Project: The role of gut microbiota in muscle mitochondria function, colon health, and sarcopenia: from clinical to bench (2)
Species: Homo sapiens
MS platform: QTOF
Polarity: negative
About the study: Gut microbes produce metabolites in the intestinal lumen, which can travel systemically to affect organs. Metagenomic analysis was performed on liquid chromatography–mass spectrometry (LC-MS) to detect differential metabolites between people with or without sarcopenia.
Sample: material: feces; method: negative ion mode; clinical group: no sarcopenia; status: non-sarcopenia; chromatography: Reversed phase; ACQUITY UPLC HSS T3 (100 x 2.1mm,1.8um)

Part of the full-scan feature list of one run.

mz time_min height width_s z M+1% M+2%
108.046 1.19 3.0e2 2 - - -
199.071 1.20 5.1e2 2 - - -
306.119 1.21 4.6e2 6 - - -
161.045 1.21 8.2e2 6 - - -
217.072 1.22 6.4e2 8 - - -
159.066 1.22 3.7e2 4 - - -
221.988 1.23 6.0e2 5 - - -
198.041 1.23 4.4e2 10 - - -
116.018 1.23 3.3e2 3 - - -
120.038 1.24 7.5e2 4 - - -
265.078 1.24 7.3e2 3 - - -
206.022 1.24 7.2e2 5 - - -
296.007 1.24 6.2e2 3 - - -
259.130 1.25 9.1e2 9 - - -
285.880 1.25 8.6e2 4 - - -
240.997 1.25 8.6e2 4 - - -
271.928 1.25 5.2e2 4 - - -
256.963 1.25 3.8e2 4 - - -
241.884 1.25 3.7e2 4 - - -
249.903 1.25 3.6e2 2 - - -
251.987 1.25 3.0e2 3 - - -
151.889 1.25 2.6e2 4 - - -
94.030 1.26 1.3e3 4 - - -
238.072 1.26 8.4e2 5 - - -
99.009 1.26 4.5e2 5 - - -
364.124 1.26 3.4e2 4 - - -
197.068 1.26 6.1e2 4 - - -
279.857 1.26 3.3e2 2 - - -
285.109 1.27 8.5e2 8 - - -
247.849 1.27 3.3e2 6 - - -
172.062 1.28 3.8e2 8 - - -
180.831 1.28 2.9e2 3 - - -
101.025 1.28 2.6e2 4 - - -
303.049 1.29 9.0e2 4 - - -
330.068 1.29 7.7e2 4 - - -
254.068 1.29 6.0e2 7 - - -
321.108 1.29 3.4e2 5 - - -
365.047 1.30 9.9e2 3 - - -
165.042 1.30 6.9e2 4 - - -
142.051 1.30 4.3e2 3 - - -
391.935 1.30 4.1e2 3 - - -
103.040 1.30 1.1e3 5 - - -
227.905 1.30 9.2e2 5 - - -
214.018 1.30 6.9e2 4 - - -
227.066 1.30 5.8e2 5 - - -
229.902 1.30 4.8e2 2 - - -
59.015 1.30 4.5e2 10 - - -
263.045 1.30 3.1e2 3 - - -
258.061 1.30 3.0e2 2 - - -
197.044 1.30 2.8e2 3 - - -
133.015 1.31 3.5e2 4 - - -
242.068 1.31 2.5e2 4 - - -
201.124 1.32 6.5e2 5 - - -
509.197 1.32 4.5e2 3 - - -
110.985 1.32 3.6e2 10 - - -
346.063 1.32 3.6e2 3 - - -
228.052 1.32 3.0e2 4 - - -
411.129 1.32 2.7e2 3 - - -
282.084 1.33 9.5e2 4 - - -
187.099 1.33 4.0e2 4 - - -
249.098 1.33 3.3e2 4 - - -
237.088 1.33 2.8e2 4 - - -
247.852 1.34 3.1e2 4 - - -
313.102 1.35 3.1e2 4 - - -
119.947 1.35 2.6e2 3 - - -
208.098 1.35 5.0e2 3 - - -
384.934 1.35 4.2e2 84 - - -
103.921 1.36 7.2e2 47 - - -
258.098 1.36 4.5e2 6 - - -
129.056 1.36 4.2e2 19 - - -
158.847 1.40 3.5e2 4 - - -
311.087 1.40 2.9e2 5 - - -
214.071 1.40 2.8e2 4 - - -
201.834 1.40 3.6e2 11 - - -
97.961 1.41 3.9e2 32 - - -
216.916 1.41 3.7e2 6 - - -
393.893 1.41 3.1e2 14 - - -
537.192 1.42 4.1e2 9 - - -
135.031 1.43 4.5e2 4 - - -
144.066 1.43 4.1e2 2 - - -
181.838 1.43 4.0e2 19 - - -
127.040 1.44 3.9e2 13 - - -
174.947 1.44 2.7e2 6 - - -
215.140 1.45 1.1e3 8 - - -
223.846 1.45 7.2e2 22 - - -
171.030 1.45 7.1e2 6 - - -
189.858 1.45 2.8e2 4 - - -
275.077 1.45 9.3e2 6 - - -
193.816 1.45 4.4e2 22 - - -
119.037 1.45 3.1e2 4 - - -
184.885 1.45 2.7e2 5 - - -
180.830 1.46 3.3e2 5 - - -
983.989 1.46 3.1e2 4 - - -
514.890 1.46 2.5e2 3 - - -
242.114 1.48 3.7e2 2 - - -
115.041 1.48 2.8e2 4 - - -
185.875 1.48 2.6e2 6 - - -
266.089 1.49 8.0e2 5 - - -
210.901 1.49 3.9e2 23 - - -
88.989 1.50 2.6e2 3 - - -
228.051 1.50 3.7e2 5 - - -
198.907 1.50 3.1e2 6 - - -
195.933 1.51 4.6e2 14 - - -
1036.992 1.51 3.6e2 18 - - -
243.899 1.52 5.9e2 9 - - -
119.947 1.52 2.9e2 11 - - -
211.072 1.53 6.8e2 7 - - -
186.858 1.54 3.3e2 17 - - -
175.061 1.55 4.3e2 5 - - -
241.927 1.55 3.8e2 2 - - -
217.884 1.55 1.1e3 6 - - -
251.863 1.55 9.2e2 5 - - -
182.046 1.55 6.9e2 7 - - -
200.863 1.55 6.2e2 5 - - -
202.861 1.55 5.2e2 4 - - -
257.076 1.55 4.0e2 4 - - -
156.067 1.55 3.8e2 5 - - -
208.062 1.55 3.7e2 3 - - -
166.866 1.55 2.7e2 3 - - -
87.010 1.55 2.7e2 6 - - -
253.860 1.56 8.8e2 5 - - -
267.073 1.56 8.2e2 7 - - -
239.931 1.56 6.4e2 5 - - -
275.907 1.56 4.7e2 4 - - -
255.859 1.56 4.4e2 5 - - -
277.904 1.56 3.2e2 3 - - -
283.068 1.57 1.1e3 7 - - -
205.071 1.57 7.1e2 8 - - -
243.051 1.57 5.2e2 17 - - -
151.026 1.57 5.1e2 8 - - -
182.897 1.57 2.7e2 2 - - -
189.040 1.59 6.0e2 9 - - -
210.077 1.59 3.8e2 5 - - -
180.831 1.59 2.8e2 10 - - -
258.098 1.60 4.0e2 6 - - -
167.882 1.60 2.9e2 6 - - -
217.119 1.60 6.8e2 8 - - -
203.886 1.61 4.5e2 26 - - -
130.944 1.61 4.4e2 65 - - -
247.848 1.62 2.6e2 4 - - -
124.891 1.63 3.3e2 8 - - -
201.889 1.64 6.1e2 24 - - -
337.140 1.64 4.3e2 4 - - -
145.862 1.64 4.1e2 16 - - -
216.910 1.64 2.8e2 4 - - -
184.885 1.65 4.6e2 10 - - -
59.015 1.65 3.3e2 11 - - -
194.928 1.65 8.4e2 32 - - -
177.845 1.65 6.8e2 23 - - -
224.826 1.66 7.2e2 98 - - -
254.067 1.67 9.0e2 11 - - -
243.897 1.67 5.5e2 82 - - -
209.949 1.67 4.1e2 19 - - -
359.156 1.67 3.1e2 2 - - -
197.904 1.68 3.2e2 13 - - -
387.140 1.69 5.5e2 9 - - -
134.047 1.70 4.6e2 3 - - -
302.066 1.70 3.6e2 2 - - -
295.870 1.71 8.2e2 4 - - -
250.984 1.71 6.8e2 7 - - -
231.978 1.71 6.6e2 5 - - -
281.915 1.71 3.9e2 3 - - -
69.035 1.72 8.9e2 5 - - -
201.124 1.72 8.7e2 6 - - -
183.879 1.72 3.1e2 4 - - -
237.934 1.72 3.0e2 3 - - -
153.018 1.73 5.5e2 4 - - -
216.012 1.73 4.0e2 3 - - -
266.951 1.73 3.4e2 3 - - -
185.963 1.73 3.2e2 4 - - -
113.025 1.74 1.1e3 4 - - -
195.053 1.74 5.0e2 4 - - -
144.067 1.74 4.1e2 7 - - -
611.135 1.75 4.7e2 4 - - -
197.068 1.75 5.9e2 4 - - -
237.099 1.75 3.3e2 2 - - -
187.060 1.75 3.3e2 7 - - -
184.885 1.76 3.3e2 10 - - -
193.815 1.77 3.4e2 3 - - -
232.975 1.77 3.2e2 11 - - -
198.077 1.77 3.1e2 6 - - -
270.061 1.78 3.8e2 3 - - -
165.913 1.79 7.2e2 68 - - -
173.045 1.79 4.2e2 5 - - -
124.891 1.79 3.0e2 4 - - -
101.025 1.79 2.7e2 4 - - -
379.139 1.80 3.1e2 4 - - -
127.871 1.80 8.6e2 54 - - -
284.022 1.80 6.0e2 4 - - -
244.130 1.80 5.6e2 5 - - -
322.060 1.80 3.1e2 2 - - -
222.024 1.81 9.5e2 7 - - -
258.145 1.81 7.0e2 7 - - -
254.975 1.81 6.2e2 4 - - -
579.145 1.81 5.6e2 3 - - -
103.055 1.81 4.1e2 2 - - -
202.072 1.82 6.1e2 7 - - -
171.030 1.82 4.5e2 6 - - -
246.075 1.82 4.4e2 3 - - -
128.036 1.82 4.2e2 12 - - -
